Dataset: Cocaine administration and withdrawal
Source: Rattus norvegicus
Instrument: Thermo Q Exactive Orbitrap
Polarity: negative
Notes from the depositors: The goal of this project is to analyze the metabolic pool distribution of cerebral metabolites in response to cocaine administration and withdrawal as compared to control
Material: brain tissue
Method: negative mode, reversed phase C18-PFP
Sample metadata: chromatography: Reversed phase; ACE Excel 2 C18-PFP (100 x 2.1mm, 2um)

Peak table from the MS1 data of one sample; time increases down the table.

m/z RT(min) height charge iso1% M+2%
749.8 2.84 1.4e4 1 61 -
574.2 2.84 1.2e4 1 36 23
760.8 2.84 1.1e4 1 32 -
948.5 2.84 5.5e3 - - -
522.1 2.84 1.1e4 - - -
515.4 2.84 8.9e3 1 38 -
953.0 2.84 8.2e3 1 67 -
887.5 2.84 5.8e3 1 64 -
524.2 2.84 5.7e3 - - -
648.2 2.84 5.4e3 - - -
543.9 2.85 9.2e3 - - -
982.7 2.85 5.8e3 - - -
445.2 2.85 5.7e3 - - -
939.7 2.86 1.2e4 1 31 -
721.2 2.86 6.9e3 - - -
511.2 2.86 5.4e3 - - -
699.1 2.87 1.9e4 1 34 -
543.3 2.87 1.7e4 - - -
350.2 2.87 1.1e4 1 29 28
853.0 2.87 8.1e3 1 62 -
465.3 2.87 7.8e3 - - -
354.2 2.87 6.9e3 - - -
724.5 2.87 5.9e3 - - -
830.3 2.87 5.8e3 - - -
897.8 2.87 2.5e4 1 51 -
340.2 2.87 2.0e4 1 21 21
900.3 2.87 1.5e4 - - -
388.2 2.87 1.4e4 - - -
318.2 2.87 1.4e4 - - -
441.3 2.87 1.1e4 1 33 -
494.1 2.87 8.5e3 - - -
857.4 2.87 8.5e3 - - -
238.1 2.87 8.5e3 - - -
267.2 2.87 8.3e3 - - -
807.6 2.87 7.2e3 - - -
434.5 2.87 6.9e3 - - -
498.1 2.87 6.8e3 - - -
316.3 2.87 6.3e3 - - -
795.1 2.87 5.9e3 - - -
728.3 2.87 5.9e3 1 72 -
